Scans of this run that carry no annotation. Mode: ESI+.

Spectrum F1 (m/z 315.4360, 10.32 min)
large (>25%)	251.086 252.304 268.191 270.173 296.247 298.093
small (<25%)	109.104 120.897 123.147 187.179 193.991 199.053 205.209 208.990 225.114 232.917 250.147 252.054 259.241 261.115 263.085 278.272 279.116 280.272 281.178 286.303 296.932 297.160

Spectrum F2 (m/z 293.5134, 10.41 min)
large (>25%)	137.031 165.108 257.162 275.095
small (<25%)	107.024 109.073 119.048 123.158 137.980 147.068 154.973 159.042 163.133 166.051 172.971 175.041 178.929 182.996 187.103 191.081 193.042 215.069 229.206 239.128 246.973 248.199 258.188 276.131

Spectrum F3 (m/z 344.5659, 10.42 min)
large (>25%)	102.095 120.040 300.290 328.108
small (<25%)	122.054 211.022 265.116 268.023 282.285 292.085 298.304 301.246 310.117 326.272 327.209

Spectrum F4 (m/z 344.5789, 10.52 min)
large (>25%)	102.062 120.060 300.288 301.279 326.141 327.143
small (<25%)	187.023 195.191 195.991 207.022 209.102 215.065 235.156 240.117 242.772 244.805 245.746 266.229 274.309 281.163 297.834 298.269 314.741 321.022 325.079 325.314 328.274 333.053

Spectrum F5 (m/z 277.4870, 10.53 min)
large (>25%)	121.089 133.068 135.064 147.074 149.081 161.126 163.127 171.098 175.109 177.059 207.086 217.153 221.062 231.113 241.110 259.105
small (<25%)	105.028 157.021 165.073 185.123 189.034 193.015 195.076 199.076 203.128 232.126 235.104 242.113

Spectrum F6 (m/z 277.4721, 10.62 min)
large (>25%)	109.113 121.070 135.042 147.065 149.088 161.040 163.078 171.014 175.112 204.991 207.109 221.068 231.115 235.092 241.148 259.112
small (<25%)	107.048 119.041 165.079 167.069 177.050 181.050 185.161 189.108 195.056 199.027 213.139 217.081

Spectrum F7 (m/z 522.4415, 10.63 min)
large (>25%)	184.014 504.275 505.255
small (<25%)	506.307

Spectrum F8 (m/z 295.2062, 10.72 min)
large (>25%)	277.145
small (<25%)	109.072 121.106 137.020 147.058 149.124 163.087 165.046 167.111 171.056 241.147 259.185 275.196 278.157

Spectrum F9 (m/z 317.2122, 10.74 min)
large (>25%)	252.184 270.245 283.960 295.116 297.100 298.138 298.961 300.241
small (<25%)	106.053 108.990 161.084 165.209 188.960 194.959 215.959 225.178 241.192 245.022 254.960 257.897 259.053 262.053 279.272 282.056 282.249 283.209 299.173 300.061

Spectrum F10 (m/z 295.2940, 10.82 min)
large (>25%)	275.125 277.155
small (<25%)	109.061 133.041 135.098 137.033 149.079 157.056 163.078 165.052 167.078 191.108 193.070 207.088 217.134 231.215 241.103 257.104 259.098 278.185

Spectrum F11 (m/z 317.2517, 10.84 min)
large (>25%)	297.207 298.188 299.195 300.203
small (<25%)	109.960 155.983 178.928 216.977 234.991 239.053 244.252 251.240 252.173 256.159 258.079 269.186 270.172 271.235 282.267 299.951 313.804 315.306

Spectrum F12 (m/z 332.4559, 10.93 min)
large (>25%)	240.217
small (<25%)	241.210 314.184

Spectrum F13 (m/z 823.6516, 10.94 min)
large (>25%)	423.093 477.229 569.137 623.197 677.237 695.256 751.275 769.251 770.286 803.490 804.482 805.411 806.370
small (<25%)	452.326 496.265 525.131 624.067 678.227 709.341 712.364 734.274 764.392 776.322 785.473 786.452 787.366 803.194 804.238

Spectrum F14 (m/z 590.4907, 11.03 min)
large (>25%)	573.285 574.224
small (<25%)	255.133 291.197 292.226 447.130 480.182 529.294 571.322 572.237 580.301

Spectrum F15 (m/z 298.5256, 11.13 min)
large (>25%)	219.022 261.084 278.866 279.090
small (<25%)	108.893 119.957 194.990 281.073

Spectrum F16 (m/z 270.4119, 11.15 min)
large (>25%)	102.082 158.112
small (<25%)	159.118 200.228 214.138

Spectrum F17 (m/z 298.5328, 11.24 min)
large (>25%)	279.152
small (<25%)	121.031 137.012 163.112 181.051 189.022 217.897 219.107 223.013 233.165 234.150 234.779 250.053 254.147 261.053 261.228 269.211 278.276 279.843 280.173 281.104 282.209

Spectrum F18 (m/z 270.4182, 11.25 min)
large (>25%)	102.078 158.096
small (<25%)	103.074 159.095 200.151 214.164 215.100 251.073 252.994

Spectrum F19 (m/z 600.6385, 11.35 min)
large (>25%)	546.428 547.471 564.444 565.405 582.446 583.325
small (<25%)	177.016 301.187 415.194 495.334 548.430 554.398 563.294 566.467 581.307 581.653 582.870 583.882 584.284 593.342

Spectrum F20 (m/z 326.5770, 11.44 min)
large (>25%)	186.190
small (<25%)	184.118 185.031 201.117 291.241 307.151

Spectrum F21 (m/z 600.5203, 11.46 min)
large (>25%)	546.496 562.448 563.450 564.429 580.441 581.375 582.424
small (<25%)	534.487 535.509 536.541 547.449 548.661 552.463 553.421 565.440 581.629 583.398

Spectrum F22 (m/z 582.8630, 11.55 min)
large (>25%)	546.467 547.430 564.428
small (<25%)	548.406 564.979 565.354 565.722 566.445

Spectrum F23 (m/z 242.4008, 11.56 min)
large (>25%)	102.025 130.060 200.103 200.875 211.005 223.028 225.056
small (<25%)	116.052 117.069 121.959 135.116 144.129 155.053 161.025 167.085 170.928 185.115 197.084 213.097 214.192 217.896 223.895 233.209

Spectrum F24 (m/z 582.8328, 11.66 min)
large (>25%)	546.465 547.435 564.414
small (<25%)	548.425 563.417 564.980 565.409 566.449

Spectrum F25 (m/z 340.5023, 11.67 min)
large (>25%)	263.170 280.168 298.201 322.192
small (<25%)	105.072 109.062 121.068 123.072 133.077 135.142 137.099 142.146 149.096 151.043 154.090 160.944 175.079 196.154 245.110 246.183 264.119 281.220 283.186 299.259 303.170 304.164 321.171 323.144

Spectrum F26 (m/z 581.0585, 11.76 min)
large (>25%)	562.451 563.378
small (<25%)	534.455 535.474 546.493 564.365

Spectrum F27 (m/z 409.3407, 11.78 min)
large (>25%)	213.018 265.061 267.104 309.193 321.143 334.070 335.068 391.233 392.264
small (<25%)	185.071 195.053 227.045 251.101 257.052 263.146 264.141 266.080 268.082 277.040 283.033 293.022 295.114 307.134 310.097 322.097 336.101 378.126 383.103

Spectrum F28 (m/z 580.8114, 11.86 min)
large (>25%)	562.429 563.358
small (<25%)	534.464 535.463 546.382 564.369

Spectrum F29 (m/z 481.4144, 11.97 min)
large (>25%)	355.170
small (<25%)	283.133 356.136 357.230 371.145 372.166 373.213 383.174 420.237 422.276 423.227 462.202 463.123 464.245 464.958 465.268

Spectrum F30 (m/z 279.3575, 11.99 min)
large (>25%)	109.101 121.053 123.073 149.104 151.053 223.129 243.136 261.146
small (<25%)	133.062 135.136 137.114 147.096 159.042 163.115 173.038 175.063 177.088 179.119 181.066 187.081 189.119 191.086 195.080 209.038 209.971 219.096 220.077 233.243

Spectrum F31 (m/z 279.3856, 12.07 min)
large (>25%)	109.102 121.083 123.081 137.075 163.095 173.130 177.036 191.096 209.019 243.108 261.114
small (<25%)	107.036 119.050 131.059 134.921 149.170 151.124 160.838 161.081 165.092 179.976 183.157 195.041 201.101 219.103 223.114 237.029 262.163

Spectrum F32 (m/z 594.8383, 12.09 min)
large (>25%)	548.500 576.436 577.393 578.387
small (<25%)	549.429 550.463 566.511 567.512

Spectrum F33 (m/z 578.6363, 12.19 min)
large (>25%)	532.433 534.432 550.398 562.389
small (<25%)	268.230 296.220 314.210 466.288 467.391 468.289 470.140 516.460 533.470 542.456 544.382 546.326 548.306 549.477 551.415 552.425 559.277 560.357 561.326 561.680 562.586 568.294 570.240 571.347

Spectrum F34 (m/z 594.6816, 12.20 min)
large (>25%)	576.413 577.331 578.319
small (<25%)	264.158 355.119 413.265 465.187 466.188 482.167 530.506 533.332 534.360 548.468 549.237 549.469 550.259 560.361 564.317 566.398 567.381 575.357 576.833 577.678 584.207 584.791 585.286 585.826 586.274

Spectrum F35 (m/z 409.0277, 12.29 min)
large (>25%)	265.093 267.099 283.075 362.251 380.327 389.144 390.200 391.178
small (<25%)	171.072 227.098 239.072 249.088 255.068 263.081 266.192 268.117 281.128 293.052 298.252 303.110 321.155 344.288 345.183 363.222 373.265 379.231 381.254 392.265

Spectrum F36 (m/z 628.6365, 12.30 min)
large (>25%)	609.360 610.411 611.343 612.419
small (<25%)	315.107 317.229 333.170 415.172 466.232 515.173 516.048 516.324 549.427 564.512 570.389 574.470 575.421 576.373 592.472 593.431 594.289 595.306 596.204 597.764 611.748 617.809 620.271 620.799

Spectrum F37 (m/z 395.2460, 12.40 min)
large (>25%)	251.075 269.124 293.138 311.132 377.279 378.260
small (<25%)	195.118 199.075 201.149 213.081 227.158 241.081 249.153 270.131 271.122 279.161 283.170 294.085 297.132 307.181 312.120 324.210 325.116 335.175 337.183 368.222 375.318 376.268

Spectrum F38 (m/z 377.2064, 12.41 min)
large (>25%)	157.074 159.081 171.076 251.100 253.117 293.143 294.137 307.097
small (<25%)	155.026 183.087 185.055 197.047 199.119 209.061 211.045 213.080 223.057 237.059 241.131 249.023 252.132 269.177 277.041 279.185 283.123 297.202 315.057 335.138

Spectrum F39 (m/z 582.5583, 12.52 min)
large (>25%)	546.409 547.432 548.475 564.372
small (<25%)	563.385 563.666 565.451 566.534

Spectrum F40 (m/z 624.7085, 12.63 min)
large (>25%)	546.430 547.461 606.425
small (<25%)	548.453 564.446 565.450 578.441 596.418 607.419 608.454

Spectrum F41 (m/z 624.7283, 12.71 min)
large (>25%)	546.424 547.420 606.418
small (<25%)	548.464 563.396 564.393 565.046 565.398 596.434 605.338 607.432 608.433

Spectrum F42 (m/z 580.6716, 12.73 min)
large (>25%)	562.433 563.394
small (<25%)	534.500 544.297 546.275 546.503 552.380 561.311 564.399

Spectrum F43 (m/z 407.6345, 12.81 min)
large (>25%)	263.094 264.103 265.104 389.221 391.275
small (<25%)	173.061 199.021 213.028 225.089 227.184 229.187 237.086 239.107 245.023 249.047 265.996 269.143 281.047 282.032 283.052 284.092 305.114 319.117 320.209 337.082 371.209 388.235 390.171

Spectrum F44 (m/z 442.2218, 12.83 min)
large (>25%)	186.159 315.147 407.225 409.239 422.244 423.222 424.222 425.249
small (<25%)	187.020 191.092 230.017 231.081 281.097 282.264 283.075 285.116 298.029 299.076 300.298 309.124 317.106 337.104 380.263 395.085 395.272 396.285 397.230 405.203

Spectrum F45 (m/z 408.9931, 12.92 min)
large (>25%)	229.099 339.132 391.248
small (<25%)	157.010 161.079 169.006 171.139 173.054 179.089 187.092 201.132 209.084 211.092 213.075 225.062 231.156 249.111 263.130 265.094 267.105 269.125 283.083 284.093 285.102 321.076 351.205 381.245 392.253

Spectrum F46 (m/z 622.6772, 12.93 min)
large (>25%)	546.437 562.410 563.484
small (<25%)	509.235 511.184 512.274 534.422 535.493 564.365 576.478 577.469 578.410 585.323 588.378 592.254 592.736 594.529 603.386 604.415 605.307 605.798 606.314 606.526 613.803 614.291

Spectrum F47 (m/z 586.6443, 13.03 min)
large (>25%)	310.262 532.461 550.479 551.469 568.481 569.431
small (<25%)	265.164 268.147 292.222 293.198 294.259 295.226 311.253 312.273 313.238 330.275 514.509 533.533 534.522 552.479 567.363 570.361

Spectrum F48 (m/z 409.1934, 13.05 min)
large (>25%)	265.147 267.116 283.133 284.113 285.100 365.213 389.227 391.218
small (<25%)	173.084 183.098 201.106 209.068 211.060 213.028 223.121 225.110 227.107 229.100 249.153 266.122 268.156 269.112 286.147 307.166 351.212 366.233 373.259 392.222

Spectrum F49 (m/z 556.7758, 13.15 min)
large (>25%)	282.247 300.245 520.464 538.460
small (<25%)	283.296 301.231 521.440 539.457 540.389

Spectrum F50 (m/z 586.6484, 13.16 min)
large (>25%)	549.446 550.419 567.452 568.500
small (<25%)	284.262 285.234 292.299 293.175 308.194 309.197 310.227 311.208 312.271 317.303 327.269 328.242 329.232 330.225 335.158 476.254 531.278 532.457 533.472 551.433 552.524 569.469 570.417 576.294

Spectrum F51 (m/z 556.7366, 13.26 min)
large (>25%)	282.224 298.227 299.205 300.252 537.453 538.426
small (<25%)	254.223 283.281 284.307 301.179 321.167 367.147 377.212 415.148 443.385 444.280 446.261 496.082 498.127 513.303 520.453 521.493 522.440 534.792 537.922 539.455 540.226 545.680

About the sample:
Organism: Fungi
Mass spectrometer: amaZon X
Preparation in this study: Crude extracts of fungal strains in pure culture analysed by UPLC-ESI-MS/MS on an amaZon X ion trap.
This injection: setting: root endosphere isolate; method: UPLC-ESI-MS/MS, amaZon X; material: crude extract of pure fungal culture
Title: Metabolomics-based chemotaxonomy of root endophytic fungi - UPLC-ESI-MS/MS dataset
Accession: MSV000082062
